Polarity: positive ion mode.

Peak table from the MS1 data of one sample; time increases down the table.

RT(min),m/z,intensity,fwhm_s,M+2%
0.36,184.319,4.1e4,1,-
0.36,241.032,2.1e4,2,-
0.36,124.999,1.9e4,2,-
0.36,137.071,1.9e4,2,-
0.36,441.180,1.9e4,1,-
0.36,307.165,1.0e4,2,-
0.36,391.193,7.4e3,2,-
0.36,405.208,6.0e3,3,-
0.36,276.157,4.3e4,2,-
0.36,84.044,4.2e4,2,-
0.36,304.163,2.3e4,2,-
0.36,283.020,1.8e4,3,-
0.36,298.996,1.6e4,2,-
0.36,102.054,1.3e4,1,-
0.36,149.026,1.1e4,2,-
0.36,166.053,1.0e4,1,-
0.36,113.071,9.9e3,2,-
0.36,270.067,6.3e3,2,-
0.36,220.081,6.1e3,2,-
0.36,250.093,5.3e3,2,-
0.36,115.085,5.1e3,2,-
0.37,344.089,9.4e3,3,-
0.37,314.113,8.0e3,1,-
0.37,345.106,7.8e3,2,-
0.37,320.978,7.1e3,3,-
0.37,283.985,6.6e3,10,-
0.37,336.950,6.3e3,3,-
0.37,433.207,5.6e3,2,-
0.37,282.119,5.5e3,1,-
0.37,708.264,5.1e3,2,-
0.37,746.223,5.5e4,2,12
0.37,730.249,3.9e4,2,7
0.37,203.410,3.6e4,2,-
0.37,114.065,1.8e4,2,-
0.37,129.065,1.2e4,1,-
0.37,381.965,9.5e3,2,-
0.37,235.097,7.7e3,2,-
0.37,381.082,6.8e3,2,-
0.38,287.246,5.6e4,2,-
0.38,90.054,5.4e4,2,-
0.38,146.117,4.4e4,2,-
0.38,584.167,3.6e4,2,9
0.38,348.072,2.3e4,3,-
0.38,568.191,2.0e4,2,-
0.38,274.093,1.9e4,3,-
0.38,332.098,1.5e4,2,-
0.38,228.978,1.5e4,3,-
0.38,138.055,1.3e4,3,-
0.38,427.098,1.2e4,2,23
0.38,205.083,1.1e4,1,-
0.38,275.162,1.1e4,3,-
0.38,172.107,6.6e3,2,-
0.38,465.056,6.0e3,2,-
0.38,317.197,4.0e4,2,-
0.38,102.091,2.6e4,1,-
0.38,244.082,2.1e4,2,-
0.38,70.064,7.5e3,2,-
0.38,369.254,7.4e3,2,-
0.38,422.110,6.3e3,2,-
0.38,441.045,5.2e3,2,-
0.39,403.089,4.1e4,2,-
0.39,144.101,3.0e4,2,-
0.39,705.196,2.6e4,2,10
0.39,689.220,1.8e4,2,-
0.39,546.306,1.7e4,1,-
0.39,543.139,1.7e4,2,11
0.39,374.221,1.4e4,2,-
0.39,517.269,1.2e4,1,-
0.39,409.019,1.1e4,2,-
0.39,345.217,9.6e3,2,-
0.39,169.097,7.2e3,2,-
0.39,286.148,6.4e3,2,-
0.39,373.221,6.2e3,2,-
0.39,440.168,6.1e3,2,-
0.39,272.173,6.1e3,2,-
0.39,416.223,5.5e3,2,-
0.39,405.203,5.5e3,3,-
0.40,371.063,5.8e4,2,-
0.40,547.291,3.5e4,1,-
0.40,167.117,3.1e4,2,-
0.40,160.134,3.0e4,1,-
0.40,158.027,2.8e4,11,-
0.40,327.070,2.7e4,2,-
0.40,150.077,2.2e4,2,-
0.40,194.049,2.1e4,2,-
0.40,188.128,1.7e4,1,-
0.40,431.045,1.7e4,2,-
0.40,375.225,1.6e4,2,-
0.40,173.091,1.3e4,2,-
0.40,219.135,1.3e4,2,-
0.40,341.049,1.3e4,2,-
0.40,153.102,1.2e4,2,-
0.40,249.110,1.2e4,2,-
0.40,186.111,1.2e4,2,-
0.40,187.109,1.1e4,2,-
0.40,229.121,1.0e4,1,-
0.40,183.112,1.0e4,1,-
0.40,139.086,9.9e3,2,-
0.40,125.070,9.9e3,2,-
0.40,212.092,9.5e3,2,-
0.40,112.050,9.3e3,2,-
0.40,373.074,9.0e3,1,-
0.40,431.241,7.8e3,2,-
0.40,136.062,6.6e3,2,-
0.40,303.205,6.4e3,2,-
0.40,330.063,6.4e3,2,-
0.40,109.075,5.8e3,2,-
0.40,415.053,5.7e3,2,-
0.40,362.015,5.4e3,2,-
0.40,288.120,5.2e3,2,-
0.40,315.058,5.2e3,2,-
0.40,277.103,3.0e4,2,-
0.40,199.109,8.8e3,2,-
0.40,273.657,7.4e3,2,-
0.41,189.128,1.4e4,3,-
0.42,254.011,9.1e3,3,-
0.42,175.255,2.1e4,3,-
0.43,147.113,1.1e4,9,-
0.43,193.930,7.4e3,9,-
0.44,161.980,8.7e3,9,26
0.44,316.997,6.0e3,9,-
0.45,136.931,2.4e4,9,-
0.45,292.200,5.4e3,6,-
0.46,169.036,9.9e3,5,-
0.47,270.955,1.6e4,5,-
0.47,307.000,7.2e3,3,-
0.48,218.983,1.2e4,8,-
0.48,172.976,7.2e3,5,-
0.48,232.013,5.7e3,3,-
0.48,313.018,5.8e3,5,-
0.49,110.008,1.5e4,4,20
0.49,128.951,1.3e4,7,-
0.50,195.969,1.6e4,9,-
0.51,128.019,8.1e3,5,-
0.52,97.991,3.4e4,1,-
0.52,88.952,2.3e4,1,-
0.52,141.001,1.8e4,1,-
0.52,273.956,1.4e4,1,-
0.52,77.038,1.4e4,2,-
0.52,151.034,9.7e3,1,-
0.53,277.103,2.6e4,2,-
0.53,202.038,2.4e4,2,-
0.53,152.056,5.5e3,2,-
0.53,254.007,9.3e3,2,-
0.53,167.117,7.2e3,2,-
0.53,160.133,5.2e3,2,-
0.54,222.040,9.4e3,1,-
0.54,181.008,8.6e3,3,-
0.54,527.159,5.1e3,2,-
0.54,398.928,5.1e3,1,-
0.54,196.987,4.0e4,2,-
0.54,267.059,4.0e4,1,-
0.54,189.123,2.8e4,2,-
0.54,327.069,2.7e4,2,-
0.54,192.009,2.3e4,2,-
0.54,210.018,1.8e4,2,-
0.54,186.112,1.8e4,2,-
0.54,431.043,1.5e4,2,-
0.54,331.046,1.3e4,2,-
0.54,269.072,1.3e4,2,-
0.54,211.107,1.2e4,2,-
0.54,150.982,1.2e4,1,-
0.54,390.987,1.1e4,1,-
0.54,96.009,8.4e3,2,-
0.54,209.055,7.9e3,1,-
0.54,181.011,7.2e3,3,-
0.54,302.127,6.1e3,2,-
0.54,207.981,6.1e3,2,-
0.54,329.030,5.9e3,2,-
0.55,319.009,2.5e4,2,-
0.55,112.050,1.7e4,2,-
0.55,130.086,1.5e4,3,-
0.55,324.059,1.2e4,2,-
0.55,232.116,1.5e4,2,-
0.55,173.012,6.9e3,2,-
0.55,368.988,5.5e3,2,-
0.56,237.027,2.9e4,2,-
0.56,201.007,2.7e4,2,-
0.56,110.013,2.6e4,2,-
0.56,226.961,2.5e4,3,-
0.56,113.964,2.4e4,28,-
0.56,152.003,2.4e4,2,-
0.56,297.015,2.3e4,2,-
0.56,110.976,2.1e4,2,-
0.56,188.023,1.7e4,3,-
0.56,128.986,1.7e4,2,-
0.56,136.024,1.5e4,2,-
0.56,309.049,1.5e4,2,-
0.56,252.988,1.5e4,2,-
0.56,375.012,1.2e4,2,-
0.56,280.136,9.6e3,2,-
0.56,315.024,8.1e3,1,-
0.56,304.958,8.0e3,2,-
0.56,250.129,7.3e3,3,-
0.56,154.035,5.8e3,3,-
0.56,343.021,5.5e3,3,-
0.56,346.997,1.0e4,3,-
0.56,206.102,5.2e3,1,-
0.57,285.981,1.3e4,2,-
0.57,337.056,3.3e4,2,-
